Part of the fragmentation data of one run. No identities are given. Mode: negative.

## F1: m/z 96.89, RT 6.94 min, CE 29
96.72=10000|52.67=343

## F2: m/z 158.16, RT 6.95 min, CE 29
158.10=10000|140.91=63|138.96=200|128.91=68|112.98=203|111.84=364|96.99=80

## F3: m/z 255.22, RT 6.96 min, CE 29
255.21=10000|245.96=364|242.26=453|238.11=204|236.95=2522|234.05=218|231.88=455|212.93=147|212.13=112|210.07=329|198.05=352|192.90=297|172.01=181|153.96=524|153.15=101|136.87=135|125.85=170|111.76=101|97.07=103

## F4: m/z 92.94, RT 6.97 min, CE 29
92.83=10000|91.92=850

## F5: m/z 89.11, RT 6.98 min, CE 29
88.79=10000

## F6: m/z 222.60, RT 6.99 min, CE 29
210.12=202|208.98=1453|204.90=1960|202.03=203|200.79=532|189.04=298|180.97=691|180.05=217|179.26=726|178.59=10000|177.11=1375|156.86=332|153.26=286|136.98=696|128.01=354|80.49=305

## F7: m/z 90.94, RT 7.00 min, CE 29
90.74=10000

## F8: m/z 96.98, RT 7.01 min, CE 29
96.67=10000|52.67=303

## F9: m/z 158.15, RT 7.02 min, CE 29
158.10=10000|138.97=167|128.87=77|114.90=60|112.92=153|111.65=306|96.87=83|84.87=70

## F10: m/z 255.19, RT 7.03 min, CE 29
255.32=10000|242.49=1169|240.87=238|239.01=439|238.13=202|237.30=1409|236.51=711|235.53=130|231.75=169|230.73=190|222.91=264|211.09=1548|210.11=214|209.38=214|208.29=335|191.74=191|182.95=166|179.16=706|176.92=206|172.82=168|126.79=190|82.87=226

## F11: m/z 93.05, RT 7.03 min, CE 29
92.85=10000|72.99=35

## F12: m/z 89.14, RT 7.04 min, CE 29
88.82=10000|88.18=698

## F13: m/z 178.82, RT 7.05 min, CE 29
179.02=243|161.13=367|142.93=281|134.90=10000|134.24=1604

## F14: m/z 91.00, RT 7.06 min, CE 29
90.71=10000|58.94=2

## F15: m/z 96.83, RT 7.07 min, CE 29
96.72=10000|52.75=367

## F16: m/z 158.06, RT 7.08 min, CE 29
158.08=10000|139.01=242|112.81=160|111.89=72|111.15=178|96.88=75

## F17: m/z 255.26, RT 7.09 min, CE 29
255.40=10000|246.70=1009|245.74=1196|244.94=832|240.97=2432|237.08=2605|235.95=228|234.17=208|233.30=930|232.44=463|225.11=314|223.15=803|221.76=356|212.85=1469|211.13=588|193.08=357|192.20=335|181.04=399|170.81=356|160.78=293|136.95=548|88.64=503

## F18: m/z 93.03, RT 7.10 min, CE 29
92.79=10000|73.89=9|72.90=18

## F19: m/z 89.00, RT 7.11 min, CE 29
88.86=10000|88.07=910

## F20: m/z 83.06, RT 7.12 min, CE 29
82.72=10000

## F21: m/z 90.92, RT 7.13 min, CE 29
90.83=10000|72.93=3|70.90=6|61.01=4

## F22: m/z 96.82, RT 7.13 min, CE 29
96.74=10000|52.63=504

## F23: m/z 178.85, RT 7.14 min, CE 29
178.96=416|160.62=712|142.89=413|134.82=10000|134.11=1193

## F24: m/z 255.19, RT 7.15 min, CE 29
255.24=10000|246.03=1039|242.59=1854|240.97=1232|238.46=579|237.56=2318|236.81=633|235.63=240|234.35=656|231.89=371|225.31=494|223.16=305|212.42=420|211.13=1646|197.32=843|194.99=567|88.03=305

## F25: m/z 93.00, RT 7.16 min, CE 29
92.72=10000|59.89=9

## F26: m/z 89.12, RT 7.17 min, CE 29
71.03=10000|58.94=5697

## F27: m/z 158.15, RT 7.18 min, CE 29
157.97=10000|141.04=58|139.02=157|130.05=55|112.87=305|111.78=330|96.82=113

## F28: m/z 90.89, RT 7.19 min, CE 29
90.68=10000|73.02=2|70.94=3|60.89=2

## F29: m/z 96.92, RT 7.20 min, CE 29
96.67=10000|52.71=364

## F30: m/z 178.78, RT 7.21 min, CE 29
179.04=381|160.89=923|134.65=10000|88.78=208

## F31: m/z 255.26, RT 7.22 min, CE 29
255.18=10000|246.06=885|244.99=1340|243.05=981|242.04=133|240.89=332|238.05=610|237.22=2115|233.04=383|232.17=170|230.76=886|228.96=144|228.01=603|224.17=308|214.77=171|211.28=183|210.63=133|209.91=122|192.94=221|175.15=421|171.15=246|112.95=170

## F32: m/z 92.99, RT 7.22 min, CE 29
92.76=10000|71.94=7|61.99=4

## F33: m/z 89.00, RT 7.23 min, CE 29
88.74=10000|87.97=1060

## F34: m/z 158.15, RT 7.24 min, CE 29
158.08=10000|138.85=201|112.97=216|111.84=359|110.95=109

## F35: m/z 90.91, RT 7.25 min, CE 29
90.71=10000|75.91=2|72.98=2

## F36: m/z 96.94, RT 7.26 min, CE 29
96.72=10000|52.70=247

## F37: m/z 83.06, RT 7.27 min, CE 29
82.84=10000

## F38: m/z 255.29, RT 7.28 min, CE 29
255.26=10000|241.93=465|241.28=242|238.04=596|237.16=3433|233.64=266|230.93=138|225.01=190|223.24=420|217.18=703|215.04=242|212.88=1206|211.18=319|209.44=374|193.20=216|191.93=138|156.06=476|138.89=124

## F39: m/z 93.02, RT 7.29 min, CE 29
92.82=10000|89.88=12|72.89=12|59.99=3

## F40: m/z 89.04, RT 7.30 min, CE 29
88.75=10000|87.80=441

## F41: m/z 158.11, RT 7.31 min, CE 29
158.03=10000|141.00=59|139.05=179|112.87=249|111.92=348

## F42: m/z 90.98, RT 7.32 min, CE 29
90.66=10000

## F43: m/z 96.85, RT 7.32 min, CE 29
96.74=10000|52.73=517

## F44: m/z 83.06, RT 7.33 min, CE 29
82.77=10000

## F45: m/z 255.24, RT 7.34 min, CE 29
255.32=10000|244.84=213|242.95=464|241.84=518|237.09=1317|235.73=188|226.29=734|214.04=425|212.69=202|212.00=122|211.09=706|209.65=360|195.00=294|192.91=1025

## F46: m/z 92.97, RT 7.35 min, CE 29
92.84=10000|91.85=967

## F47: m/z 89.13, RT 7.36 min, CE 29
70.92=10000

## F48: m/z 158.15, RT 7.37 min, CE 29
158.16=10000|140.03=51|138.87=215|114.98=51|113.89=75|112.99=175|111.89=176

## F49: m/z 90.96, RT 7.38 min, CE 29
90.71=10000|71.05=2|58.97=6

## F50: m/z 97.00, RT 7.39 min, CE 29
96.72=10000|52.64=371

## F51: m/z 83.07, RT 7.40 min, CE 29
82.86=10000

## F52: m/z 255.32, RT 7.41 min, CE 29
255.12=10000|250.59=180|245.33=119|241.74=100|240.87=302|240.07=213|238.26=251|237.27=2930|236.17=289|230.96=2144|225.32=135|223.17=117|219.08=101|218.02=483|212.69=1543|211.14=1132|209.21=221|193.30=292|190.41=109|169.20=436|140.98=382|88.47=126

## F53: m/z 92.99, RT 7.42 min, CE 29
92.82=10000|73.99=8|71.95=6

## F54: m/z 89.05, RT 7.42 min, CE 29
88.70=10000|87.78=334

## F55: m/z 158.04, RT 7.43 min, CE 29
158.00=10000|139.08=129|128.83=78|113.94=65|112.88=284|111.82=276

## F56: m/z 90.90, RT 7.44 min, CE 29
90.68=10000|60.07=3|59.02=5

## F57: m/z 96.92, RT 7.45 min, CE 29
96.69=10000|52.68=315

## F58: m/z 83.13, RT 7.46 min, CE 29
82.74=10000

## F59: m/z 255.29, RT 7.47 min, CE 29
255.19=10000|246.34=369|245.42=399|242.09=219|240.88=2271|238.25=170|237.15=3123|234.27=558|233.34=870|231.05=1102|227.12=478|225.09=643|212.74=515|210.87=279|209.07=317|192.16=883|190.91=218|164.68=201|161.63=217|148.22=681|113.08=402|89.07=320

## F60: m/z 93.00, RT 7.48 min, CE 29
92.87=10000|91.72=663

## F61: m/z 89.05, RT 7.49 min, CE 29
88.79=10000|58.94=12

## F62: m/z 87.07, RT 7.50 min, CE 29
86.83=10000|85.71=417

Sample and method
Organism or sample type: Nicotiana tabacum
Run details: material: leaf; method: LC-MS negative ion mode, Thermo LTQ; strain: White Burley
Study: M-CMV infected Nicotiana tabacum
